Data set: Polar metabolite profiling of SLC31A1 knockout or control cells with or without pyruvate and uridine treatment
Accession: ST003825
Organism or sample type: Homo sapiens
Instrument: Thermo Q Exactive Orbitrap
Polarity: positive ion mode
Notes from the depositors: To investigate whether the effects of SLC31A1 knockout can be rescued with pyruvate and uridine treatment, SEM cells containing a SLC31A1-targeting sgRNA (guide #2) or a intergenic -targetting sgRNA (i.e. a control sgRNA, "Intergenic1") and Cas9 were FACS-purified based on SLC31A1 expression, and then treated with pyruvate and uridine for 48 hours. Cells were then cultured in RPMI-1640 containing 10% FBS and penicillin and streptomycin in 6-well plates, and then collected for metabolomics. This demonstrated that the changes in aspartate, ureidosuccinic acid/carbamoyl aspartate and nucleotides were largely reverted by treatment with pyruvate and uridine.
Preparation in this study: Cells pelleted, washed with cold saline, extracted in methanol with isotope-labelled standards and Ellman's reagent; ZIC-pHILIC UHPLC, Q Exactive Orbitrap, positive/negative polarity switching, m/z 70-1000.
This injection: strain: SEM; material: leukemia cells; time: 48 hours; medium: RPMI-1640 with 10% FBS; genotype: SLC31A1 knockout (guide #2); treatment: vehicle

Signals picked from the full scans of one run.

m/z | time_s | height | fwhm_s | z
163.033 | 982 | 4.4e4 | 152 | -
334.960 | 986 | 3.1e4 | 118 | -
139.018 | 990 | 8.3e4 | 393 | -
122.006 | 990 | 4.2e4 | 177 | -
322.909 | 991 | 5.2e4 | 165 | -
293.004 | 991 | 4.7e4 | 132 | -
256.984 | 991 | 4.3e4 | 110 | -
311.944 | 993 | 3.1e4 | 152 | -
136.022 | 997 | 4.0e4 | 390 | -
163.071 | 999 | 1.2e5 | 34 | -
353.954 | 999 | 3.0e4 | 142 | -
352.971 | 1002 | 3.9e4 | 126 | -
220.925 | 1004 | 3.6e4 | 213 | -
298.993 | 1004 | 3.2e4 | 132 | -
180.045 | 1005 | 9.9e4 | 341 | -
156.150 | 1005 | 3.9e4 | 298 | -
375.936 | 1007 | 8.4e4 | 143 | -
188.092 | 1007 | 4.5e4 | 413 | -
575.086 | 1007 | 2.9e4 | 30 | -
274.994 | 1010 | 9.0e4 | 159 | -
828.252 | 1010 | 3.0e4 | 14 | -
440.942 | 1011 | 4.5e4 | 31 | -
351.936 | 1016 | 1.0e5 | 142 | 1
221.017 | 1019 | 8.0e4 | 219 | -
145.170 | 1019 | 3.1e4 | 252 | -
158.165 | 1021 | 2.0e5 | 113 | -
182.078 | 1021 | 1.7e5 | 264 | -
140.959 | 1021 | 4.0e4 | 101 | -
142.948 | 1024 | 6.3e4 | 196 | -
239.027 | 1025 | 4.9e4 | 134 | -
344.891 | 1027 | 3.2e4 | 47 | -
390.876 | 1027 | 2.9e4 | 58 | -
244.933 | 1030 | 3.9e4 | 163 | -
143.040 | 1032 | 1.8e5 | 165 | -
374.902 | 1032 | 1.7e5 | 81 | -
161.050 | 1032 | 1.6e5 | 131 | -
315.970 | 1032 | 7.5e4 | 98 | -
393.946 | 1032 | 7.1e4 | 115 | -
378.899 | 1032 | 4.8e4 | 142 | -
198.001 | 1032 | 4.8e4 | 160 | -
197.017 | 1033 | 1.0e5 | 163 | -
135.077 | 1033 | 7.3e4 | 37 | -
278.903 | 1033 | 3.6e4 | 145 | -
137.050 | 1036 | 3.4e4 | 78 | -
452.880 | 1041 | 7.4e4 | 81 | 1
179.061 | 1041 | 5.2e4 | 90 | -
273.960 | 1041 | 5.1e4 | 110 | -
438.840 | 1042 | 4.8e4 | 59 | -
304.899 | 1042 | 3.1e4 | 159 | -
203.956 | 1042 | 3.0e4 | 64 | -
157.134 | 1044 | 1.0e5 | 325 | -
418.892 | 1044 | 4.2e4 | 51 | -
375.902 | 1044 | 3.2e4 | 78 | -
297.959 | 1046 | 8.3e4 | 132 | -
378.873 | 1046 | 5.5e4 | 30 | -
119.040 | 1046 | 3.9e4 | 104 | -
237.993 | 1046 | 3.3e4 | 42 | -
186.944 | 1047 | 1.6e5 | 64 | 1
296.925 | 1047 | 1.3e5 | 34 | -
164.930 | 1047 | 9.3e4 | 33 | -
202.934 | 1047 | 5.6e4 | 14 | -
422.866 | 1047 | 4.7e4 | 42 | -
184.920 | 1047 | 4.6e4 | 25 | -
219.983 | 1047 | 3.4e4 | 68 | -
300.897 | 1047 | 2.9e4 | 12 | -
218.949 | 1049 | 7.9e4 | 16 | -
362.897 | 1049 | 5.6e4 | 14 | -
202.922 | 1049 | 5.3e4 | 20 | -
266.915 | 1049 | 4.0e4 | 31 | -
400.855 | 1049 | 3.8e4 | 11 | -
268.893 | 1049 | 3.6e4 | 14 | -
332.900 | 1050 | 3.0e4 | 8 | -
114.055 | 1050 | 2.9e4 | 149 | -
464.843 | 1052 | 7.6e4 | 9 | -
356.855 | 1052 | 4.8e4 | 15 | -
266.897 | 1052 | 4.1e4 | 12 | -
396.847 | 1052 | 3.7e4 | 14 | -
462.819 | 1052 | 2.9e4 | 8 | -
89.107 | 1053 | 1.1e5 | 113 | -
129.139 | 1056 | 1.3e5 | 65 | -
279.159 | 1056 | 7.8e4 | 441 | -
135.102 | 1056 | 2.9e4 | 333 | -
206.943 | 1058 | 4.4e4 | 11 | -
158.081 | 1058 | 3.5e4 | 106 | -
140.971 | 1061 | 2.3e5 | 38 | -
75.055 | 1061 | 5.8e4 | 458 | -
203.223 | 1062 | 9.8e4 | 34 | -
84.963 | 1064 | 2.9e5 | 10 | -
484.895 | 1064 | 1.6e5 | 10 | -
273.167 | 1064 | 6.9e4 | 9 | -
292.876 | 1065 | 3.1e5 | 25 | -
315.936 | 1065 | 2.8e5 | 29 | -
918.264 | 1065 | 1.9e5 | 22 | -
141.139 | 1065 | 1.8e5 | 485 | -
226.904 | 1065 | 1.4e5 | 16 | -
90.091 | 1065 | 1.0e5 | 42 | -
378.877 | 1065 | 1.0e5 | 10 | -
234.823 | 1067 | 2.9e5 | 29 | -
488.868 | 1067 | 2.2e5 | 25 | -
88.978 | 1067 | 8.9e4 | 9 | -
128.968 | 1068 | 3.6e5 | 29 | -
488.841 | 1068 | 3.5e5 | 28 | -
593.830 | 1068 | 3.4e5 | 23 | -
870.694 | 1068 | 3.4e5 | 20 | -
404.885 | 1068 | 3.2e5 | 23 | -
381.902 | 1068 | 2.5e5 | 28 | -
128.941 | 1068 | 2.4e5 | 26 | -
888.734 | 1068 | 2.2e5 | 26 | -
72.081 | 1068 | 1.9e5 | 207 | -
302.904 | 1068 | 1.9e5 | 25 | -
625.799 | 1068 | 1.9e5 | 22 | -
79.646 | 1068 | 1.4e5 | 10 | -
70.753 | 1068 | 1.2e5 | 16 | -
75.200 | 1068 | 1.2e5 | 23 | -
91.420 | 1068 | 9.6e4 | 15 | -
170.950 | 1070 | 3.2e5 | 32 | -
421.900 | 1070 | 2.8e5 | 16 | -
885.790 | 1070 | 2.6e5 | 20 | -
235.014 | 1070 | 2.6e5 | 26 | -
634.846 | 1070 | 2.4e5 | 22 | -
332.868 | 1070 | 2.2e5 | 28 | -
709.779 | 1070 | 2.1e5 | 20 | -
298.921 | 1070 | 2.1e5 | 28 | -
292.907 | 1070 | 1.5e5 | 15 | -
217.104 | 1070 | 1.5e5 | 34 | -
747.826 | 1070 | 1.3e5 | 13 | -
169.004 | 1070 | 1.3e5 | 29 | -
70.314 | 1070 | 1.3e5 | 19 | -
813.770 | 1071 | 3.6e5 | 20 | -
601.846 | 1071 | 3.6e5 | 20 | -
572.849 | 1071 | 3.1e5 | 12 | -
823.290 | 1071 | 2.6e5 | 23 | 2
718.827 | 1071 | 2.3e5 | 19 | -
70.315 | 1071 | 1.9e5 | 22 | -
209.942 | 1071 | 1.9e5 | 20 | -
408.868 | 1071 | 1.8e5 | 15 | -
528.850 | 1071 | 1.6e5 | 16 | -
689.768 | 1071 | 1.6e5 | 23 | -
77.642 | 1071 | 1.4e5 | 19 | -
213.110 | 1071 | 1.4e5 | 29 | -
210.943 | 1071 | 1.3e5 | 12 | -
75.100 | 1071 | 1.2e5 | 12 | -
73.196 | 1071 | 1.2e5 | 13 | -
98.309 | 1071 | 1.1e5 | 22 | -
294.872 | 1071 | 1.1e5 | 22 | -
499.827 | 1073 | 4.0e5 | 16 | -
356.912 | 1073 | 3.6e5 | 23 | -
656.798 | 1073 | 3.5e5 | 25 | -
969.772 | 1073 | 3.5e5 | 20 | -
583.808 | 1073 | 3.3e5 | 13 | -
801.808 | 1073 | 3.2e5 | 15 | 1
572.803 | 1073 | 3.1e5 | 15 | -
426.866 | 1073 | 3.0e5 | 23 | -
972.715 | 1073 | 3.0e5 | 19 | -
593.805 | 1073 | 3.0e5 | 18 | -
168.953 | 1073 | 2.8e5 | 29 | -
711.750 | 1073 | 2.8e5 | 22 | -
104.992 | 1073 | 2.3e5 | 23 | -
991.755 | 1073 | 2.3e5 | 19 | -
700.791 | 1073 | 1.9e5 | 19 | -
837.719 | 1073 | 1.9e5 | 13 | -
677.305 | 1073 | 1.8e5 | 13 | -
877.740 | 1073 | 1.8e5 | 20 | -
70.754 | 1073 | 1.5e5 | 16 | -
949.260 | 1073 | 1.5e5 | 25 | -
466.840 | 1074 | 4.1e5 | 9 | -
250.949 | 1074 | 3.7e5 | 28 | -
667.790 | 1074 | 3.7e5 | 13 | -
603.818 | 1074 | 3.6e5 | 12 | -
539.847 | 1074 | 3.6e5 | 15 | -
865.278 | 1074 | 3.2e5 | 12 | -
976.660 | 1074 | 3.1e5 | 9 | -
907.272 | 1074 | 3.0e5 | 19 | 2
708.307 | 1074 | 2.9e5 | 12 | -
854.287 | 1074 | 2.8e5 | 23 | 2
72.758 | 1074 | 2.2e5 | 23 | -
695.845 | 1074 | 2.0e5 | 29 | -
413.264 | 1074 | 1.9e5 | 28 | -
885.288 | 1074 | 1.7e5 | 25 | -
812.300 | 1074 | 1.7e5 | 32 | 2
876.269 | 1074 | 1.7e5 | 15 | -
594.832 | 1074 | 1.6e5 | 28 | -
781.297 | 1074 | 1.6e5 | 34 | -
79.646 | 1074 | 1.6e5 | 10 | -
317.915 | 1074 | 1.4e5 | 23 | -
82.089 | 1074 | 1.4e5 | 18 | -
72.757 | 1074 | 1.3e5 | 26 | -
86.974 | 1074 | 8.6e4 | 20 | -
80.085 | 1074 | 8.5e4 | 23 | -
340.859 | 1076 | 4.0e5 | 26 | -
550.839 | 1076 | 4.0e5 | 16 | -
581.836 | 1076 | 3.9e5 | 22 | -
594.803 | 1076 | 3.7e5 | 16 | -
848.711 | 1076 | 3.5e5 | 15 | -
897.751 | 1076 | 3.1e5 | 19 | -
625.783 | 1076 | 2.9e5 | 20 | -
739.308 | 1076 | 2.9e5 | 18 | 2
770.305 | 1076 | 2.7e5 | 18 | 2
855.757 | 1076 | 2.6e5 | 25 | -
462.877 | 1076 | 2.5e5 | 23 | -
